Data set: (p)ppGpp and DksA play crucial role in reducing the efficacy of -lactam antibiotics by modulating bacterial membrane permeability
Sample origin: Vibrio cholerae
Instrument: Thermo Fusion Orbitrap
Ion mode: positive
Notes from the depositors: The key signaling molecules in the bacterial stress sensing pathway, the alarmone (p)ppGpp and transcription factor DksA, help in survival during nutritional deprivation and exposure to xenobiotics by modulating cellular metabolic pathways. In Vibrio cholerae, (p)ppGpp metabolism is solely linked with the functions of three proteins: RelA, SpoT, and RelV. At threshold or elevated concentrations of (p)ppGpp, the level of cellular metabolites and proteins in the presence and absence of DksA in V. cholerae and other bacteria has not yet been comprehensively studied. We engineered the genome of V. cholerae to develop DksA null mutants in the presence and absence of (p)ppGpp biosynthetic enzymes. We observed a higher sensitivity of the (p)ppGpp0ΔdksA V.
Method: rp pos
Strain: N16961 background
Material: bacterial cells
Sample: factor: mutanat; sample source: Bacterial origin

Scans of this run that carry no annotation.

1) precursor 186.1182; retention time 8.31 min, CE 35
#Peak m/z,abundance
186.1185,999
123.1172,509
113.8423,350
103.0749,312
93.0702,429
55.9345,317

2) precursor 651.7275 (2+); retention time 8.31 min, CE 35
#Peak m/z,abundance
1161.2415,98
617.1752,84
606.7560,85
604.3781,78
344.1301,103
301.5752,79
301.0408,72
281.1000,95
255.0897,74
213.0878,89
161.0749,86
150.0590,686
133.0324,150
104.3643,87
104.0534,999
96.7533,90
91.6801,74
89.7443,74
83.4709,86
77.1896,72
71.6444,105
61.0109,79
56.0497,202
52.1945,72

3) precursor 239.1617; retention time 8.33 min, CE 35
#Peak m/z,abundance
239.1624,999
222.1945,232
204.1832,199
163.8749,208
152.8102,268
93.0701,231
81.0295,199

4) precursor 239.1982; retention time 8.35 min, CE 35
#Peak m/z,abundance
239.1990,999
167.9206,76
116.9711,76
116.0766,75
99.9918,76

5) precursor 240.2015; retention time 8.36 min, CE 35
#Peak m/z,abundance
240.2024,999
216.7455,612
68.0112,639
66.0263,520

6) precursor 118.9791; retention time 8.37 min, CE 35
#Peak m/z,abundance
116.5116,998
95.5700,977
92.8595,926
91.0545,894
87.0807,995
68.1791,999
59.1252,955

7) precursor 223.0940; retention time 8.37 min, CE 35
#Peak m/z,abundance
209.0121,278
200.9783,285
191.1048,999
149.0238,686
120.9795,311
102.0062,234
84.9599,264

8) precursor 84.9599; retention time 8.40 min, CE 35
#Peak m/z,abundance
69.7631,989
68.9784,999
50.2001,906

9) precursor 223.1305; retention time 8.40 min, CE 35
#Peak m/z,abundance
223.1315,652
209.0119,705
191.1050,999
179.0853,473
149.0238,968
125.8983,386
117.0749,394
88.8618,330
83.0176,347
61.9384,318
53.9477,348

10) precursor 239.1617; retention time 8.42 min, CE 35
#Peak m/z,abundance
239.1625,999
207.8557,211
152.0253,225
81.9803,224
61.9182,222

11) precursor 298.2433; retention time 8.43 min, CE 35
#Peak m/z,abundance
298.2449,999
167.0879,77
117.8813,64
59.0113,61
50.9079,60

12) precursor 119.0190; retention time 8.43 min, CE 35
#Peak m/z,abundance
98.3494,911
97.2863,999
75.2916,946
74.9490,793
64.5191,899
57.9549,832
55.4180,826

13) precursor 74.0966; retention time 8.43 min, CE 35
#Peak m/z,abundance
74.0969,999
69.1029,82
59.4184,82

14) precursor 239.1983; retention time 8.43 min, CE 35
#Peak m/z,abundance
239.1993,999
157.1691,100
85.8628,93
67.0544,118
51.9422,86

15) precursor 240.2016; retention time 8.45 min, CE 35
#Peak m/z,abundance
240.2025,999
175.3242,483
152.8402,550
94.4738,523
81.0189,528
76.7054,521

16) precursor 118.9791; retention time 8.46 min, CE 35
#Peak m/z,abundance
111.3855,841
108.8719,824
99.3802,788
84.0326,858
72.3788,772
64.3811,999
55.2682,979
52.8786,892

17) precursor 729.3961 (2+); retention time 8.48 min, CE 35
#Peak m/z,abundance
902.0272,215
635.3409,767
600.3250,276
599.8221,676
585.3298,267
544.3088,270
472.2428,409
445.2406,228
378.3613,246
371.1959,240
335.4116,219
328.1613,238
295.3355,202
290.0309,213
288.2118,233
256.8863,216
230.1146,209
189.1243,551
186.0876,233
180.3612,211
141.0666,293
125.8600,252
118.0867,447
110.5598,205
89.7756,221
86.0969,999
78.0951,198
72.0811,559

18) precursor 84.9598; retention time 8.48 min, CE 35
#Peak m/z,abundance
57.5338,999

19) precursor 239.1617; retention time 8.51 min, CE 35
#Peak m/z,abundance
239.1628,999
229.2259,173
127.0758,289
119.0858,169
113.0600,311
97.1136,166
83.9081,195
81.0703,390
79.0542,165
70.0663,203

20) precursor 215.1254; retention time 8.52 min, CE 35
#Peak m/z,abundance
215.1263,999
193.1517,65
141.9333,67
109.1016,111
95.0859,74
81.0699,68
68.8863,82

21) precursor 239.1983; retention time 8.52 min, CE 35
#Peak m/z,abundance
239.1990,999
159.9176,74
144.8256,73
127.0760,91
79.0545,92
59.9902,92
53.9911,80

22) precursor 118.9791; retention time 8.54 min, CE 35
#Peak m/z,abundance
109.8553,766
101.9963,752
91.0546,982
76.9399,999
72.0809,998
54.0218,890

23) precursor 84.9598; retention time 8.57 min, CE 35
#Peak m/z,abundance
78.7304,833
64.4673,999
61.2658,898

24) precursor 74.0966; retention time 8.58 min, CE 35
#Peak m/z,abundance
74.0969,999
74.0604,163

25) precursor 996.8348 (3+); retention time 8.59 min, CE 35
#Peak m/z,abundance
1494.4166,701
1159.7672,560
1039.7976,498
982.5132,601
982.1873,618
790.2191,619
635.0494,539
234.5243,452
173.5360,999
158.5905,508
158.5449,467
120.0814,687
101.7026,563
68.3255,426
52.6029,535
50.6726,517

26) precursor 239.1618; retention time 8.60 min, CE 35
#Peak m/z,abundance
239.1626,999
172.1042,323
151.0643,259
127.0755,493
113.0605,223
102.8541,244
72.9460,237
67.0545,263

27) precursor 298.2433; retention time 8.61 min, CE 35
#Peak m/z,abundance
298.2446,999
265.9509,62
129.9559,56
105.0658,53
73.8898,60

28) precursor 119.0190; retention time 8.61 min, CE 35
#Peak m/z,abundance
116.3052,857
97.2860,930
70.2897,953
65.6207,932
53.8398,911
53.1726,999
50.5262,880

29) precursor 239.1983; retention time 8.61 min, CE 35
#Peak m/z,abundance
239.1991,999
89.0933,87
81.0702,86
79.0541,86
53.9547,97

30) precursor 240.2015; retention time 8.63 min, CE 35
#Peak m/z,abundance
240.2022,999
219.2503,692
158.0591,700
118.9692,631
63.9999,596
